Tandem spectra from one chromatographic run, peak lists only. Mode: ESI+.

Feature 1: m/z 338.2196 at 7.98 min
55.0582 : 89, 69.0753 : 33, 96.0896 : 39, 278.2148 : 100

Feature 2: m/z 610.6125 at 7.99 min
95.0904 : 3, 191.1856 : 2, 245.2261 : 3, 257.2487 : 3, 311.2596 : 8, 313.2744 : 58, 337.2740 : 54, 339.2903 : 3, 339.3091 : 2, 340.2788 : 9, 575.5023 : 100, 577.5078 : 5, 577.5349 : 4, 592.5746 : 8, 593.5077 : 8

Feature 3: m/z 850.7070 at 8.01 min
184.0735 : 4, 423.3832 : 9, 521.4544 : 24, 533.4201 : 12, 559.4339 : 10, 561.4541 : 6, 575.5047 : 3, 587.4656 : 8, 589.4788 : 6, 603.5323 : 8, 615.4983 : 18, 667.6169 : 5, 691.5522 : 18, 709.6121 : 100, 791.6091 : 11, 797.6605 : 4, 815.6734 : 28, 832.6993 : 5

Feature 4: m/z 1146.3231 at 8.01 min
221.0846 : 3, 223.0639 : 2, 266.9989 : 3, 281.0512 : 9, 297.0825 : 2, 341.0186 : 10, 355.0706 : 32, 371.1016 : 30, 415.0364 : 2, 429.0892 : 27, 445.1200 : 23, 503.1071 : 10, 519.1385 : 5, 577.1263 : 2, 1095.2583 : 2, 1111.2883 : 26, 1142.6959 : 2, 1146.3247 : 100

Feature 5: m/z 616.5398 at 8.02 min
262.2542 : 5, 264.2687 : 12, 316.2876 : 7, 341.2920 : 8, 342.3030 : 7, 343.2744 : 8, 343.2972 : 5, 356.2897 : 8, 357.2972 : 4, 370.3109 : 5, 371.2969 : 3, 511.4550 : 10, 539.4969 : 13, 557.1616 : 14, 580.5143 : 8, 581.5290 : 50, 602.5219 : 3, 616.5363 : 100

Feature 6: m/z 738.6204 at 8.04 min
265.2518 : 1, 437.3250 : 5, 438.3296 : 8, 439.3055 : 13, 439.3365 : 20, 465.3241 : 17, 465.3550 : 28, 467.3715 : 8, 479.3752 : 3, 493.3878 : 7, 549.4852 : 10, 577.5171 : 72, 603.5342 : 2, 604.5336 : 6, 605.5391 : 17, 721.5849 : 3, 738.6118 : 100

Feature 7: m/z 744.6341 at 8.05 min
184.0721 : 5, 239.2360 : 6, 259.2053 : 5, 313.2746 : 22, 411.3096 : 14, 453.3212 : 11, 453.3570 : 4, 467.4043 : 6, 468.4120 : 6, 471.3665 : 48, 488.3432 : 4, 516.4014 : 5, 551.5026 : 78, 578.5244 : 5, 603.5319 : 100, 709.5949 : 16, 726.5859 : 5, 726.6172 : 5

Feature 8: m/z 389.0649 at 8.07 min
116.9691 : 37, 134.9794 : 5, 152.9889 : 2, 195.0368 : 100, 371.0551 : 20, 389.0672 : 4

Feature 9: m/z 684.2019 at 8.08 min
207.0318 : 4, 221.0848 : 5, 263.2350 : 5, 265.2531 : 4, 266.9978 : 4, 281.0480 : 3, 341.0173 : 25, 355.0710 : 15, 359.0268 : 3, 379.2844 : 17, 381.2979 : 21, 400.9867 : 5, 407.3164 : 8, 429.0891 : 30, 489.0476 : 3, 573.4865 : 10, 601.5133 : 10, 684.1999 : 100

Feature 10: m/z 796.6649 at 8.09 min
261.2209 : 7, 277.2162 : 12, 339.2883 : 4, 467.4090 : 53, 489.3932 : 8, 497.3853 : 9, 505.3867 : 33, 533.4196 : 5, 561.4527 : 5, 573.4856 : 10, 589.4824 : 33, 603.5337 : 9, 655.5667 : 7, 743.6146 : 5, 745.6288 : 21, 761.6287 : 15, 778.6492 : 9, 796.6614 : 100

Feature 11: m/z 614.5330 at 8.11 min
264.2700 : 4, 277.2159 : 3, 313.2753 : 5, 314.2795 : 4, 327.2528 : 4, 340.2921 : 3, 341.2697 : 54, 341.3059 : 4, 355.2863 : 58, 369.3006 : 18, 383.3157 : 11, 397.3355 : 6, 509.4589 : 26, 523.4750 : 5, 537.4870 : 24, 579.5289 : 24, 612.5878 : 3, 614.5314 : 100

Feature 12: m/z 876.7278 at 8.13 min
277.2170 : 3, 489.3581 : 4, 531.4077 : 2, 547.4700 : 23, 549.4878 : 2, 559.4327 : 2, 561.4511 : 10, 585.4502 : 2, 587.4651 : 3, 613.4825 : 19, 615.4977 : 2, 717.5647 : 14, 758.6323 : 2, 823.6806 : 7, 841.6896 : 23, 858.7043 : 5, 859.6949 : 2, 876.7227 : 100

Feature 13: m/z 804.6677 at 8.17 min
184.0737 : 7, 491.4109 : 8, 493.4247 : 5, 505.3900 : 9, 507.4042 : 12, 522.3895 : 2, 530.3975 : 2, 531.3966 : 3, 548.4050 : 2, 573.4847 : 3, 577.5160 : 2, 599.5063 : 2, 601.5246 : 5, 605.5518 : 2, 615.4993 : 12, 769.6340 : 4, 787.6412 : 12, 804.6719 : 100

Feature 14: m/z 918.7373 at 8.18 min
491.3745 : 2, 573.4868 : 14, 575.5030 : 6, 577.5177 : 3, 587.4648 : 6, 589.4832 : 2, 603.4602 : 4, 611.4659 : 3, 613.4811 : 8, 621.4734 : 4, 627.4611 : 5, 645.4703 : 8, 743.5797 : 7, 865.6917 : 3, 867.7056 : 12, 883.7004 : 11, 901.7108 : 10, 918.7368 : 100

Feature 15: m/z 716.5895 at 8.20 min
120.0813 : 1, 215.1825 : 2, 263.2552 : 3, 313.2758 : 6, 341.3049 : 5, 407.3393 : 2, 419.3310 : 2, 421.3260 : 5, 457.3205 : 1, 469.8777 : 2, 551.5063 : 2, 575.5067 : 8, 579.5298 : 14, 609.2502 : 2, 681.5463 : 3, 698.5655 : 3, 699.5427 : 5, 716.5856 : 100

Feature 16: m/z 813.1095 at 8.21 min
184.0738 : 16, 264.2694 : 50, 265.2733 : 56, 266.2756 : 23, 491.3720 : 28, 493.3822 : 29, 519.4382 : 19, 529.3843 : 19, 530.3987 : 25, 532.4030 : 20, 601.5219 : 20, 613.4803 : 23, 630.6179 : 20, 631.6115 : 34, 632.6273 : 100, 634.6411 : 14, 650.6300 : 28, 795.6519 : 22

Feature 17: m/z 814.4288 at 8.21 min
184.0729 : 76, 519.4358 : 33, 520.4472 : 57, 533.4180 : 25, 534.4216 : 25, 541.3885 : 25, 575.4948 : 26, 596.4683 : 27, 613.4813 : 97, 614.4827 : 100, 629.5471 : 26, 699.5576 : 22, 700.5590 : 29, 795.6547 : 52, 796.6495 : 90, 797.6286 : 53, 797.6601 : 23, 812.0774 : 26

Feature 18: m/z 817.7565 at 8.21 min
125.0009 : 4, 184.0748 : 100, 185.0773 : 37, 186.0788 : 14, 517.3869 : 4, 518.3926 : 5, 519.4046 : 3, 520.4074 : 5, 561.4472 : 2, 589.4833 : 2, 602.5218 : 2, 799.6924 : 9, 800.6464 : 3, 815.1105 : 7

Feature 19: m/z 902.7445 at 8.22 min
277.2159 : 2, 491.3727 : 2, 505.3897 : 2, 573.4874 : 10, 575.5016 : 3, 587.4656 : 6, 589.4827 : 3, 605.4742 : 1, 611.4649 : 3, 613.4827 : 7, 629.4749 : 3, 646.4751 : 2, 743.5781 : 5, 849.6948 : 5, 867.7044 : 17, 884.7214 : 9, 885.7133 : 8, 902.7382 : 100

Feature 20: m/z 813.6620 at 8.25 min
184.0737 : 7, 277.2167 : 2, 411.3138 : 1, 519.4389 : 9, 531.4004 : 2, 533.4174 : 7, 539.4433 : 1, 557.4131 : 1, 557.4538 : 2, 595.4696 : 1, 613.4816 : 20, 615.4931 : 1, 628.5392 : 1, 673.5384 : 1, 713.5671 : 1, 795.6476 : 17, 811.0779 : 1, 813.6617 : 100

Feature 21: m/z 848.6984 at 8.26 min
277.2172 : 8, 293.2124 : 7, 517.4249 : 7, 519.4406 : 50, 521.4550 : 15, 533.4196 : 19, 549.4148 : 7, 575.4293 : 8, 597.4858 : 15, 603.4619 : 5, 613.4831 : 40, 631.4936 : 12, 673.5397 : 4, 795.6494 : 16, 797.6633 : 44, 813.6594 : 36, 830.6848 : 11, 848.6940 : 100

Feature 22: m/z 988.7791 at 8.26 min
339.2907 : 2, 575.5019 : 6, 577.5171 : 4, 601.5179 : 9, 602.5196 : 7, 603.5316 : 21, 637.4793 : 2, 653.4805 : 2, 655.4907 : 7, 657.5062 : 5, 681.5045 : 2, 877.7213 : 4, 919.7336 : 13, 935.7316 : 2, 937.7470 : 9, 953.7382 : 4, 970.7642 : 2, 988.7764 : 100

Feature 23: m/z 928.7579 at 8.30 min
277.2160 : 2, 489.3584 : 3, 491.3725 : 2, 599.5021 : 18, 601.5178 : 2, 611.4661 : 2, 613.4811 : 29, 615.4976 : 2, 631.4921 : 2, 769.5966 : 16, 779.6140 : 4, 781.6317 : 2, 793.6331 : 2, 875.7071 : 11, 893.7216 : 28, 910.7401 : 9, 911.7316 : 4, 928.7535 : 100

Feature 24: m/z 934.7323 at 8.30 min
313.2740 : 2, 465.3559 : 2, 467.3733 : 4, 491.3730 : 5, 507.4041 : 5, 519.4028 : 4, 531.4035 : 6, 533.4196 : 2, 543.4042 : 6, 549.4872 : 12, 557.4172 : 2, 575.5021 : 27, 764.6401 : 2, 799.6389 : 2, 810.6392 : 2, 865.6891 : 2, 883.7036 : 2, 934.7319 : 100

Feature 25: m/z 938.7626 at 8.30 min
275.2002 : 3, 467.3732 : 2, 491.3723 : 4, 493.3883 : 2, 517.3865 : 4, 551.5027 : 2, 575.5030 : 2, 577.5172 : 23, 587.4656 : 4, 605.4755 : 2, 613.4803 : 6, 631.4913 : 3, 851.7108 : 2, 853.7299 : 3, 869.7205 : 21, 887.7262 : 3, 920.7420 : 6, 938.7571 : 100

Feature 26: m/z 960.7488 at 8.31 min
313.2743 : 3, 337.2740 : 5, 491.3725 : 16, 503.3716 : 3, 531.4031 : 3, 537.3768 : 5, 551.3943 : 5, 575.5024 : 48, 599.5026 : 19, 601.5173 : 8, 629.4760 : 5, 653.4762 : 7, 825.6234 : 3, 849.6952 : 4, 891.7062 : 9, 909.7158 : 6, 957.7007 : 3, 960.7479 : 100

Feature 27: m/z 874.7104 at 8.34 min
293.2115 : 14, 543.4402 : 4, 545.4548 : 17, 547.4712 : 30, 559.4312 : 8, 561.4528 : 4, 577.4453 : 28, 595.4703 : 3, 603.4613 : 3, 611.4658 : 7, 613.4803 : 8, 629.4767 : 49, 821.6641 : 7, 823.6804 : 22, 839.6726 : 23, 856.7022 : 8, 857.6797 : 10, 874.7090 : 100

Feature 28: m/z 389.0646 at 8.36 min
116.9692 : 37, 134.9795 : 5, 152.9901 : 2, 195.0364 : 100, 371.0538 : 17, 389.0647 : 6

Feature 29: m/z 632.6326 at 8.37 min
252.2693 : 3, 263.2571 : 1, 264.2694 : 47, 282.2813 : 8, 293.2110 : 2, 315.2690 : 2, 316.2709 : 2, 357.2927 : 2, 368.3923 : 2, 389.3079 : 2, 390.3077 : 3, 392.3235 : 2, 602.6216 : 3, 614.4865 : 2, 614.5557 : 3, 614.6225 : 8, 630.6075 : 1, 632.6306 : 100

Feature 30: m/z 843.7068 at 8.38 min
184.0737 : 3, 277.2164 : 6, 544.4059 : 1, 545.4357 : 1, 549.4865 : 23, 551.5058 : 1, 561.4508 : 12, 563.4614 : 1, 577.5137 : 1, 587.4658 : 21, 589.4800 : 15, 599.4990 : 1, 615.4957 : 19, 719.5823 : 2, 729.5997 : 2, 825.6964 : 11, 826.6609 : 2, 843.7056 : 100

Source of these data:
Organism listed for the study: Homo sapiens/Rattus norvegicus
Study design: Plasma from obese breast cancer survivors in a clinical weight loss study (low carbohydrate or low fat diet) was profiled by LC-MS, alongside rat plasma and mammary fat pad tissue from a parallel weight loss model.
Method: QTOF positive mode
Project: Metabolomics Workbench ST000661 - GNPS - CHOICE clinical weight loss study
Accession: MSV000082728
